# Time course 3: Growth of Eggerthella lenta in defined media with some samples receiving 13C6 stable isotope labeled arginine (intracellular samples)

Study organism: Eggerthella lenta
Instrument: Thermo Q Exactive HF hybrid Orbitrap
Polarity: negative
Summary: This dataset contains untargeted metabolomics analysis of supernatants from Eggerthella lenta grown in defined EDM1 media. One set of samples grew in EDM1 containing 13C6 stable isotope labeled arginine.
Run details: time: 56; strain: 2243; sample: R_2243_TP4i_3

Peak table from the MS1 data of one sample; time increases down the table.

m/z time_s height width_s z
160.8421 65 7.5e4 4 -
135.0453 65 6.2e4 2 -
117.0557 65 6.1e4 11 -
212.8851 65 4.9e4 4 -
128.0717 65 4.4e4 13 -
103.0401 65 4.2e4 11 -
141.0306 65 3.5e4 12 -
141.0016 65 3.5e4 21 -
93.0080 65 3.3e4 5 -
136.0404 65 2.5e4 11 -
155.0463 65 2.2e4 15 -
110.0247 65 2.0e4 15 -
267.1605 65 1.8e4 3 -
239.1291 66 1.3e5 2 -
212.1310 66 5.6e4 20 -
373.0456 66 4.9e4 2 -
313.2388 66 4.3e4 4 -
201.1498 66 3.3e4 3 -
113.0244 66 3.0e4 2 -
99.0452 66 2.5e4 4 -
453.2587 67 1.7e5 2 -
299.0266 67 1.6e5 3 -
717.5174 67 1.4e5 2 -
121.9131 67 1.3e5 2 -
159.8695 67 1.2e5 2 -
407.1691 67 9.4e4 5 -
423.1645 67 6.7e4 6 -
297.1531 67 1.9e5 2 -
210.0596 67 1.7e5 6 -
98.0248 67 1.5e5 10 -
89.0245 67 1.5e5 71 -
96.9697 67 1.4e5 2 -
186.9039 67 9.9e4 2 -
288.9004 67 9.1e4 5 -
288.8837 67 9.1e4 5 -
353.2005 67 8.6e4 4 -
115.0401 67 8.3e4 11 -
297.9247 67 6.3e4 4 -
277.1843 67 5.2e4 2 -
102.9336 67 4.7e4 7 -
813.5365 67 4.5e4 3 -
215.1289 67 4.4e4 2 -
96.0092 67 3.3e4 14 -
146.0460 67 3.1e4 7 -
150.0018 67 2.5e4 5 -
309.9014 68 1.9e5 2 -
130.0510 68 1.9e5 10 -
241.9138 68 1.8e5 4 -
228.1605 68 1.8e5 2 -
398.8866 68 1.6e5 2 -
156.0126 68 1.5e5 9 -
102.0197 68 1.5e5 10 -
393.8940 68 1.4e5 2 -
210.8675 68 1.4e5 5 -
326.9034 68 1.2e5 5 -
87.0088 68 1.2e5 20 -
237.8863 68 1.1e5 7 -
212.9109 68 1.0e5 4 -
75.0088 68 8.3e4 8 -
225.0172 68 7.1e4 2 -
411.8548 68 6.7e4 4 -
228.0701 68 5.8e4 19 -
212.8644 68 5.7e4 5 -
91.0193 68 5.5e4 21 -
104.0354 68 4.8e4 69 -
148.9390 68 4.7e4 15 -
119.0349 68 4.4e4 7 -
183.8483 68 4.2e4 3 -
184.0074 68 3.9e4 9 -
343.8674 68 3.5e4 2 -
159.0857 68 3.4e4 5 -
255.9294 68 3.3e4 5 -
122.0247 68 3.3e4 12 -
104.9288 68 2.9e4 5 -
165.0558 68 2.9e4 14 -
80.9749 68 2.7e4 10 -
127.0149 68 2.7e4 10 -
163.8973 68 2.3e4 5 -
407.8259 68 2.0e4 4 -
63.9625 68 1.6e4 10 -
130.9442 69 1.5e5 6 -
197.8081 69 1.2e5 5 -
195.8109 69 9.7e4 5 -
199.8052 69 4.5e4 5 -
351.8437 69 4.3e4 2 -
222.8300 69 3.6e4 4 -
260.9163 69 3.4e4 6 -
328.9041 69 2.4e4 4 -
257.8194 69 1.5e5 6 -
333.8386 69 1.2e5 4 -
255.8224 69 1.2e5 9 -
335.8357 69 8.8e4 4 -
112.6482 69 7.7e4 4 -
347.8895 69 6.0e4 4 -
186.0020 69 5.0e4 6 -
259.8164 69 4.5e4 5 -
129.0193 69 4.4e4 6 -
202.9980 69 4.4e4 5 -
224.8271 69 3.2e4 3 -
114.0195 69 2.6e4 22 -
434.8450 69 2.6e4 3 -
131.9444 69 2.4e4 3 -
103.9765 69 2.2e4 5 -
261.8927 69 1.8e4 3 -
210.8841 70 1.8e5 5 -
118.0510 70 1.6e5 35 -
238.8584 70 1.5e5 5 -
296.8921 70 1.1e5 5 -
318.8714 70 9.3e4 4 -
212.8818 70 8.8e4 5 -
240.8555 70 7.7e4 5 -
214.1451 70 6.8e4 3 -
341.8981 70 5.6e4 3 -
342.8965 70 4.3e4 4 -
248.8873 70 4.2e4 4 -
316.9095 70 4.1e4 5 -
183.0775 70 1.7e4 13 -
129.0305 70 1.5e4 3 -
112.9930 70 1.5e5 3 -
197.9633 70 1.4e5 5 -
140.9860 70 8.4e4 3 -
263.8821 70 5.1e4 5 -
291.8994 70 3.4e4 5 -
417.8547 70 2.6e4 4 -
350.8682 70 1.9e4 9 -
275.9060 71 1.2e5 5 -
290.9008 71 8.1e4 5 -
110.9759 71 3.0e4 11 -
493.8198 71 2.4e4 9 -
100.0041 71 2.2e4 3 -
171.0776 71 1.8e4 8 -
189.9405 71 1.7e4 9 -
193.9269 71 1.7e4 5 -
73.2247 71 1.6e4 3 -
117.9287 72 1.0e5 8 -
141.8681 72 1.0e5 7 -
191.8552 72 9.6e4 9 -
136.9098 72 6.9e4 7 -
103.9202 72 6.1e4 6 -
191.9285 72 5.9e4 15 -
226.9092 72 5.6e4 5 -
195.1028 72 5.2e4 4 -
123.0088 72 4.6e4 21 -
190.8819 72 4.4e4 7 -
146.9718 72 4.4e4 4 -
353.8492 72 3.7e4 5 -
182.8967 72 3.7e4 7 -
241.1083 72 3.5e4 3 -
143.9390 72 3.1e4 13 -
163.9136 72 2.7e4 7 -
340.8546 72 2.6e4 8 -
222.9136 72 2.5e4 5 -
347.8727 72 2.4e4 8 -
341.8363 72 2.0e4 6 -
368.8575 72 1.9e4 5 -
355.8506 72 1.7e4 5 -
125.0357 72 1.7e4 6 -
173.0820 72 1.7e4 7 -
244.8970 72 1.7e4 5 -
245.8949 73 1.9e5 8 -
239.9038 73 1.7e5 6 -
163.9289 73 1.3e5 7 -
180.8997 73 1.1e5 7 -
170.8841 73 8.1e4 6 -
186.8977 73 7.9e4 5 -
122.8941 73 7.3e4 7 -
185.8658 73 6.8e4 8 -
143.8651 73 5.9e4 9 -
174.9562 73 5.6e4 8 -
386.8415 73 5.6e4 5 1
123.9020 73 5.2e4 6 -
209.9189 73 5.0e4 7 -
180.9191 73 3.9e4 6 -
68.0142 73 3.8e4 16 -
334.8638 73 3.7e4 7 -
247.8925 73 3.7e4 6 -
114.9341 73 3.5e4 8 -
205.9234 73 3.5e4 7 -
199.8869 73 3.5e4 7 -
98.9069 73 2.9e4 7 -
231.9964 73 2.8e4 13 -
60.4752 73 2.6e4 6 -
213.8834 73 2.5e4 7 -
228.9047 73 2.3e4 4 -
124.8912 73 2.2e4 6 -
190.8884 73 2.1e4 3 -
383.8480 73 2.1e4 3 -
94.9807 73 1.9e4 7 -
235.9085 73 1.9e4 5 -
191.0005 73 1.8e4 3 -
326.8302 73 1.6e4 5 -
125.8999 73 1.5e4 5 -
193.9107 73 1.5e4 4 -
173.1044 73 3.7e4 20 -
196.0253 73 3.4e4 3 -
313.2390 73 3.3e4 3 -
186.9058 73 3.2e4 5 -
153.9000 73 2.5e4 5 -
161.9137 73 2.3e4 8 -
166.8917 73 1.9e4 5 -
